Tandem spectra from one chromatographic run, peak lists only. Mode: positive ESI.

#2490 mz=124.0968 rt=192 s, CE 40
60.075  71
83.060  999
96.044  81
107.060  241

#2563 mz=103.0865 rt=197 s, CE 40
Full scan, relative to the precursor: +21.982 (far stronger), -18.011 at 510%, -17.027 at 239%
59.061  999
72.948  633
85.084  786

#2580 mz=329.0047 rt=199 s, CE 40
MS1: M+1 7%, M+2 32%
98.984  999
174.992  126

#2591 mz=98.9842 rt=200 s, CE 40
71.049  67
82.029  51
98.984  999

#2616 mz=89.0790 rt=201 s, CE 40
60.044  110
61.048  72
72.044  717
89.079  999

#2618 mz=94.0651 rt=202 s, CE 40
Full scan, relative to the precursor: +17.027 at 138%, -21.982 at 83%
61.541  17
61.632  17
63.831  14
94.065  999

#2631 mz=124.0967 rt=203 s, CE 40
60.069  124
83.060  999
107.060  227

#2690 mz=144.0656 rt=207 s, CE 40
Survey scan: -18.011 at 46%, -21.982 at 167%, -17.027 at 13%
57.070  86
84.045  338
98.060  999
121.966  200
144.067  719

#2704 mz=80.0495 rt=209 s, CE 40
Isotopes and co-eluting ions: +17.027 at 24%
52.945  13
80.049  999

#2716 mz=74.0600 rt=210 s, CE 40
56.050  88
74.060  999

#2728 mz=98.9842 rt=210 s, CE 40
55.018  35
71.049  42
71.914  32
82.029  48
98.984  999

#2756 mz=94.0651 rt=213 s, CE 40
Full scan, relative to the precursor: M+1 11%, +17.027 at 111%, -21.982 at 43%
55.624  15
94.065  999

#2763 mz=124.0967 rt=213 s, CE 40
60.070  116
83.060  999
107.060  206

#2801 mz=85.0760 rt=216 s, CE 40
68.024  195
85.076  999

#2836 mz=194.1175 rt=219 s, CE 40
59.049  42
71.073  169
72.081  999
123.011  464
135.044  68
147.080  50
194.117  105

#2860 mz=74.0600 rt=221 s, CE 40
56.049  61
74.060  999

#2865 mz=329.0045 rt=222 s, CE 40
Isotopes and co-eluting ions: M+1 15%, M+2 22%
98.984  999
174.992  101
176.990  54

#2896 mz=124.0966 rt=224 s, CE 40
83.060  999
107.060  234

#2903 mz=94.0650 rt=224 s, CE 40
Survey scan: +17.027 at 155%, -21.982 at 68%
57.713  17
59.752  16
94.065  999

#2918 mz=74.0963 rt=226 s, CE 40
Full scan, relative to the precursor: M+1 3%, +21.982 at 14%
56.050  5
74.096  999

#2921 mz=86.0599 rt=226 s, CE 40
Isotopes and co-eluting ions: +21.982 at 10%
69.033  58
86.060  999

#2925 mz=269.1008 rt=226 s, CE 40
136.062  999
137.066  858

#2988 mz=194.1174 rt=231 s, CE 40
59.049  45
71.073  161
72.081  999
123.011  474
135.044  61
147.080  47
194.117  95

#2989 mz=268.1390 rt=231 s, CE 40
136.062  999

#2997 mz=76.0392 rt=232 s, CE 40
75.236  999

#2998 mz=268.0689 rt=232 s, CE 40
136.062  999

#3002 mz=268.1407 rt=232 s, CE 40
136.062  999

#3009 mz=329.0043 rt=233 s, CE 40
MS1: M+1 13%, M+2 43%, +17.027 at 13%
98.984  999
174.992  129
176.989  51

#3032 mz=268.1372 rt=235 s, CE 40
136.062  999

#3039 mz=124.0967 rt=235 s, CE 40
60.073  152
83.060  999
107.060  248

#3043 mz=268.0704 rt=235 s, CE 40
136.062  999

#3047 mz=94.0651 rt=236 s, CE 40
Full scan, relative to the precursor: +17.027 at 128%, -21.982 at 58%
94.040  22
94.065  999

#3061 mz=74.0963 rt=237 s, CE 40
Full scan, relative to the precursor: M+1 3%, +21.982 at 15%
74.060  171
74.096  999

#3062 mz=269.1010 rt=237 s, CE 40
136.062  999
137.066  863

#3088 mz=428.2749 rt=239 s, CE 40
54.054  579
70.440  505
74.862  596
90.488  552
109.827  515
230.906  999
344.018  568

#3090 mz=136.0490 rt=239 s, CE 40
94.040  306
119.035  999

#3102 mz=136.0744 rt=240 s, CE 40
94.040  256
119.035  999

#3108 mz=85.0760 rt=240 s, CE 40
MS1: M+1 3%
53.417  338
60.626  363
69.248  322
75.313  332
85.076  999

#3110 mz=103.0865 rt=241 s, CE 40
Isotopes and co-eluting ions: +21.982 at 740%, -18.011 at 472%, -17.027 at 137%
64.140  999
68.055  829
85.690  897
86.059  955
88.604  782
99.309  792

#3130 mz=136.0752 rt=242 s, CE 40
94.040  270
119.035  999

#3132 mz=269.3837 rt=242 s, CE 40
136.062  999
137.066  776

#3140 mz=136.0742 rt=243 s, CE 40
94.040  243
119.035  999

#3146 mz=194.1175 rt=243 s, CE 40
71.073  188
72.081  999
123.011  465
135.044  61
147.080  43
194.117  77

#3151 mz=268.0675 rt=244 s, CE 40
136.062  999

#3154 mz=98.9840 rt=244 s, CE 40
55.018  39
81.069  38
98.984  999

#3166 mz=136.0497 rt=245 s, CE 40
94.040  249
119.035  999

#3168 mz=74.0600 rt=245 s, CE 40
56.050  40
74.060  999

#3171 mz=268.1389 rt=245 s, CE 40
136.062  999

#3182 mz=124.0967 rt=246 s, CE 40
83.060  999
107.060  229

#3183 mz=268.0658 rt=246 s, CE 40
136.062  999

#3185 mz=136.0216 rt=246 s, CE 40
94.040  230
119.035  999
136.023  480

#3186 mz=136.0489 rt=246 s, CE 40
94.040  315
119.035  999

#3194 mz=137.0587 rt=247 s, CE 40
95.037  130
95.043  288
117.981  115
119.036  158
119.150  121
120.030  163
120.039  999

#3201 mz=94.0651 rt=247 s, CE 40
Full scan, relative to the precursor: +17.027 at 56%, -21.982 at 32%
94.040  37
94.065  999

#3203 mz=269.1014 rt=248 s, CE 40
136.062  999
137.066  884

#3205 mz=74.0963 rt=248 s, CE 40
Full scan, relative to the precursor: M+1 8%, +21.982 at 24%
56.050  9
74.096  999

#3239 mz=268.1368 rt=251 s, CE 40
136.062  999

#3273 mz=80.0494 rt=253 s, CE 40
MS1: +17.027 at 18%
53.480  11
80.049  999

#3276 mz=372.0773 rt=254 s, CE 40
136.062  999
231.763  72
372.079  130

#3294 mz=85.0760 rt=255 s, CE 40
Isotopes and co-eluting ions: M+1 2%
68.024  486
78.997  246
85.076  999

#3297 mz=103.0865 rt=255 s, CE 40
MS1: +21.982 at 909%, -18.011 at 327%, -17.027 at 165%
50.635  999

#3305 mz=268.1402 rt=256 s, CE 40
136.062  999

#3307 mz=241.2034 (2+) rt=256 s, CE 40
53.483  45
58.065  649
81.070  170
84.081  77
87.386  40
95.085  53
123.117  202
125.107  574
126.091  112
140.143  75
171.113  999
172.097  72
195.138  57
196.098  58
241.200  458
342.264  296
365.569  49
404.231  44

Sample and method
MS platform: Thermo Q Exactive HF-X Orbitrap
Method: data-dependent MS/MS, positive mode
Run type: pooled QC
Run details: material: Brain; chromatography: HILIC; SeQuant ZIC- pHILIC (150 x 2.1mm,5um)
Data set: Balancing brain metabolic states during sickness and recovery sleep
